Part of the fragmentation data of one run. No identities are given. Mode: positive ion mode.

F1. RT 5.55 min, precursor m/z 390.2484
75.0929:277 88.9396:228 102.0921:999 106.9450:212 121.9472:202 146.1186:409 171.8926:245 326.0779:274 383.3695:254

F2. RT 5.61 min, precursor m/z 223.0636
95.9303:716 102.8798:586 145.0654:718 209.0130:999

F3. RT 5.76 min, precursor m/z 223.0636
64.9139:654 109.8638:532 118.0057:535 121.1586:610 125.9210:609 144.9528:547 145.0653:999

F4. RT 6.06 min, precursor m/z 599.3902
77.9838:43 95.0286:52 102.0922:999 123.1178:243 128.1079:85 152.8231:48 202.1087:99 216.1244:204 298.2035:86 385.2733:217

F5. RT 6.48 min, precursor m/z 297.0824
54.0369:237 61.0517:232 113.9324:207 280.1379:230 283.0330:999

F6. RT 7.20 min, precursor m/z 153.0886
62.0301:56 81.0240:54 84.9604:391 88.9534:999 93.0343:284 93.0706:75 95.0498:62 97.0655:289 104.0032:53 111.0450:360
138.0226:57

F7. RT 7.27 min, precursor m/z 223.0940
52.1040:46 52.6993:47 56.1188:51 56.7525:50 59.1626:50 91.1596:45 118.4446:54 125.8141:48 145.0656:101 150.5643:53
173.5214:999

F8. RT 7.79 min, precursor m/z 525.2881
69.0562:38 82.9426:40 84.0816:49 123.1176:74 128.8500:41 142.9816:33 202.1089:156 262.3269:39 303.1053:37 525.2878:999

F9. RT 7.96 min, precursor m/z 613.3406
100.9062:27 102.9211:17 169.0107:16 400.1628:19 415.2196:23 561.8524:22 613.3410:999

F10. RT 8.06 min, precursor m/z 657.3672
52.9834:47 159.9663:61 283.3278:54 292.3632:51 388.4481:58 657.3676:999

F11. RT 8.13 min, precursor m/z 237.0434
50.0532:57 51.9376:55 84.9599:999 91.0580:66 131.8688:54 152.1803:50 177.0233:221 197.8560:56 223.0655:324

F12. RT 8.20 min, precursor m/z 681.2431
84.0814:218 165.9225:212 179.0159:210 195.2008:231 195.9417:232 247.9447:230 283.9078:207 312.3098:259 355.1094:999 375.7990:214
383.1039:374 384.1038:229 406.1217:214 410.8810:215

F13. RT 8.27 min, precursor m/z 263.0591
84.9605:999 102.9711:98 119.0500:211 128.0627:110 143.0862:97 146.8420:56 149.9312:54 163.0081:203 176.9630:50 181.0185:224
183.0519:52 192.9115:85 193.0183:116

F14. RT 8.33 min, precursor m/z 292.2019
58.0861:32 101.0045:38 123.1177:41 125.0723:385 126.0563:527 145.0505:43 149.0244:61 191.1189:43 203.8537:35 208.1467:283
209.1307:999 218.1290:588 274.1935:62 292.2024:756

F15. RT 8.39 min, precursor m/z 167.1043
84.9599:999 88.9911:76 90.9483:34 102.9712:114 104.9490:187 106.9644:47 107.0018:92

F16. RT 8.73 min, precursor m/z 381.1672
81.0706:134 84.0813:58 102.0921:39 109.0550:29 123.1178:152 145.0506:127 202.1078:227 214.0322:32 365.2981:31 381.1676:999

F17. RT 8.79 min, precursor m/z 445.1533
84.9605:133 123.1180:70 163.0080:51 181.0173:165 199.0278:176 202.1077:105 369.1416:76 387.1482:449 405.1589:999 406.1629:85
415.1431:72 419.1772:52 423.1695:334 433.1539:381

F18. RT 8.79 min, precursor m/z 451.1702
84.0814:30 90.9774:999 123.1178:75 145.0505:31 202.1077:120

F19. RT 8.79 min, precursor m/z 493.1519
196.9898:99 327.0681:272 371.1710:79 385.1099:228 397.1104:89 403.1206:999 404.1234:106 415.1206:612 417.1762:305 421.1311:116
431.1156:206 433.1313:170 435.1866:167 449.1262:479

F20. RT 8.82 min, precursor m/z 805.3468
369.1371:66 387.1481:416 405.1587:947 406.1624:73 415.1428:129 419.1747:58 423.1692:304 433.1536:999 434.1577:70 445.1533:110
447.1696:51 451.1642:299 463.1642:64 699.3215:52

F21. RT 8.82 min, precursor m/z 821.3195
327.0678:322 385.1100:158 403.1205:999 404.1232:69 415.1205:644 416.1249:74 431.1154:179 433.1313:198 445.1311:802 449.1260:388
463.1415:170 685.2823:103 715.2939:340 733.3039:159

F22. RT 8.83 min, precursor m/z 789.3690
371.1707:265 389.1806:122 399.1656:218 401.1851:118 417.1760:999 418.1814:92 429.1761:195 431.1909:189 435.1866:587 436.1923:73
683.3433:176 701.3539:375 702.3630:77 713.3609:115

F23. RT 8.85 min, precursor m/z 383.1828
72.0602:18 81.0707:27 84.0815:34 123.1180:36 145.0509:30 202.1090:62 259.2583:24 318.9322:20 383.1829:999

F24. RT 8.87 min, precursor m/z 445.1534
84.0815:68 84.9599:150 123.1178:108 145.0506:88 163.0076:70 181.0173:189 199.0279:193 202.1075:189 369.1405:83 387.1482:460
405.1588:999 406.1663:103 423.1692:362 433.1539:356

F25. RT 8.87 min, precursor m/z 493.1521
196.9896:102 327.0681:321 371.1713:100 385.1099:269 397.1101:115 403.1206:999 404.1238:116 415.1207:627 417.1762:350 421.1309:95
431.1150:232 433.1311:178 435.1870:197 449.1261:470

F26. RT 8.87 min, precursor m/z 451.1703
84.0816:37 90.9775:999 123.1177:57 202.1094:101

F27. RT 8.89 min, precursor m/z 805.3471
146.8905:55 167.2099:44 369.1415:45 370.2784:46 387.1480:401 405.1586:821 415.1438:57 423.1690:343 433.1534:999 434.1586:51
445.1567:81 451.1633:295 463.1665:58 503.3849:53

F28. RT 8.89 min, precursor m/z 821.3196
56.0389:105 97.0405:107 138.0871:104 138.1033:110 237.2676:106 327.0693:125 385.1129:141 403.1205:999 404.1288:133 415.1239:658
433.1326:126 445.1316:716 449.1294:143 801.9026:127

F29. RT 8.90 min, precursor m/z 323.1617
81.0704:470 84.0815:622 102.0921:355 123.1173:999 145.0505:751 159.0044:320

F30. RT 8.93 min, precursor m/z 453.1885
123.1177:122 138.0573:40 145.0504:57 152.1894:28 161.1385:30 202.1092:192 208.7967:32 219.2114:32 231.1680:33 364.8582:34
383.4610:31 409.9792:35 453.1882:999

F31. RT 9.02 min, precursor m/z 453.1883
90.9774:33 101.8959:21 102.0922:24 103.9938:19 145.0506:42 202.0993:25 202.1090:131 216.1247:28 453.1886:999

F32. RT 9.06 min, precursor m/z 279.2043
70.9620:38 80.9484:71 84.9605:191 149.0235:999 153.0213:32 156.9910:32 158.9288:56 163.1024:32 201.0473:60 204.9351:37
219.0571:245 259.9368:32 275.1797:31 279.2070:52

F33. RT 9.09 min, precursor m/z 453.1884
51.9280:13 84.0815:16 92.0167:12 123.1177:15 127.0479:12 139.8601:16 145.0506:16 202.1087:25 239.0701:28 428.0016:12
453.1887:999

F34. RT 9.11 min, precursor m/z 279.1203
80.9486:130 84.9599:221 93.0298:32 149.0235:999 158.9290:42 176.9396:60 199.1458:34 201.0482:52 219.0568:419 257.2365:31

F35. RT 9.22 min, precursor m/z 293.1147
68.0155:39 81.0704:39 159.0818:43 185.1880:43 196.0446:40 225.0814:167 230.0009:42 235.1018:52 253.1133:88 261.0807:44
279.0909:999

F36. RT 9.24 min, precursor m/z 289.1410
87.9373:161 90.9774:999 96.0605:151 257.1162:257

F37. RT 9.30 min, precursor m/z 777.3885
385.1689:118 403.1794:172 421.1902:93 431.1743:139 439.2008:41 449.1850:999 450.1887:77 463.2007:68 467.1956:244

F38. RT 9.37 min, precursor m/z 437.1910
66.9365:318 90.9773:553 114.9583:286 123.1177:477 145.0505:542 168.1422:281 202.1089:999 231.8388:270 247.0756:265 281.9566:276
351.9396:258 384.1543:305 398.1547:273 437.1958:930

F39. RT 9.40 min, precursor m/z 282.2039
50.0227:99 134.0966:999 202.2023:113 211.1372:146 220.9939:116 240.1144:103 245.2289:106 250.1796:234 267.0459:116

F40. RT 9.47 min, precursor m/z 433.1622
88.0804:238 93.1302:245 122.8715:280 129.0319:288 142.0399:999 143.0481:398 145.0506:355 202.1082:476 247.0741:813 286.8761:244
301.1342:276 349.7850:260 384.0344:284 384.0744:236

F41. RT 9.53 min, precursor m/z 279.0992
80.9485:83 84.9605:143 149.0235:684 158.9289:107 176.9395:34 201.0466:233 204.9340:32 219.0571:999 220.0618:43 232.9296:37
233.0740:34

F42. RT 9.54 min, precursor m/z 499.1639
90.9774:555 98.9762:339 124.9921:295 143.0018:610 158.9642:494 185.0136:305 233.0482:671 251.0593:999 259.0664:292 307.0879:307
319.0860:579 337.0992:410 453.1615:360 471.1697:671

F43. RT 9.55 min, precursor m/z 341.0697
84.9605:999 90.9773:120 105.0344:505 123.1173:140 202.1091:95 219.0341:110 237.0450:219 313.0536:151 324.7807:94

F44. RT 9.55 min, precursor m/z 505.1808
437.1938:999 438.1977:141

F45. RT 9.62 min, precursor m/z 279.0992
80.9485:96 84.9604:110 149.0234:662 158.9290:114 176.9396:41 186.9235:37 201.0464:226 204.9351:105 219.0571:999 236.1741:37

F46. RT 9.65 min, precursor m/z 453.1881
71.1036:42 123.1175:62 128.9384:48 145.0508:62 167.8984:48 202.1085:94 352.6876:43 354.7515:52 453.1912:999

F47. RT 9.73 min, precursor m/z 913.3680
98.9755:116 124.9911:114 143.0016:201 185.0122:570 233.0487:123 251.0593:168 259.0642:347 277.0749:296 295.0856:109 365.0909:221
453.1587:886 471.1693:819 499.1642:999 500.1680:91

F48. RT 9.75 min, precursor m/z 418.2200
119.0858:999 120.0891:666 121.0932:180

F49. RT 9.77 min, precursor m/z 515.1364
119.0858:549 144.9585:200 200.9847:241 207.0105:999 225.0210:567 246.9901:166 249.0211:518 251.0367:307 261.0210:350 263.0367:275
275.0369:223 291.0316:256 305.0472:196 335.0580:173

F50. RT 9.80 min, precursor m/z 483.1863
119.0857:455 129.0033:93 147.0139:110 153.0046:60 157.0358:63 169.0347:87 171.0153:100 187.0467:62 189.0263:58 215.0401:999
216.0434:66 233.0508:173 273.0992:57 349.1141:157

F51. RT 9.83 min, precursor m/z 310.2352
68.9196:137 69.9010:134 84.9604:999 91.9908:140 105.0344:813 209.1187:372 266.1236:162 278.2106:224

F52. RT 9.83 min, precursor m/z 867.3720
105.8873:44 112.9378:45 154.9697:46 204.1648:45 235.1625:61 260.1840:61 261.8033:51 310.7827:53 437.1931:547 438.1996:58
453.1675:999 842.2213:65

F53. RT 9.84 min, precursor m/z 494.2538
80.0502:999 119.0857:480 135.0816:109 437.1938:212

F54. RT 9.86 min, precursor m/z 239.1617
65.9771:134 75.9002:138 91.0548:329 105.0339:999 112.0220:143 155.9372:154

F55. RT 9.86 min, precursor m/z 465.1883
51.9366:33 77.0495:33 79.9885:31 90.9772:35 123.1178:40 145.0507:61 161.9785:36 197.0724:32 202.1080:91 337.6951:38
358.7372:32 465.1889:999

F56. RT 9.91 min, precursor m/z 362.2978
81.0706:246 84.0814:221 90.9774:869 95.0865:71 102.0922:999 107.0999:61 123.1179:433 145.0504:88 202.1090:327 283.2630:565
311.1661:66 340.3243:294

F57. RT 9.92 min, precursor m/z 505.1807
437.1938:999 438.1973:118

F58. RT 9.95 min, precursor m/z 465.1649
53.9235:32 61.0896:27 79.0687:31 90.9772:42 102.0920:38 123.1177:58 196.2143:28 202.1084:40 383.9492:32 404.7665:32
465.1649:999

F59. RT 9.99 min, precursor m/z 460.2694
107.0861:40 119.0865:999 120.0897:32 135.0815:240 202.1086:37 323.1627:88 324.1660:101

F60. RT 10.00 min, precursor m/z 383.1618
100.1127:46 105.0343:157 142.0401:999 142.1603:203 143.0479:287 155.0470:458 186.2231:80 245.0936:488 263.1055:149 282.3177:161
323.1610:61 324.3648:54 326.3811:173 351.1385:74

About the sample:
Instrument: Thermo Fusion
Run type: standard
Material: metabolite standards
Data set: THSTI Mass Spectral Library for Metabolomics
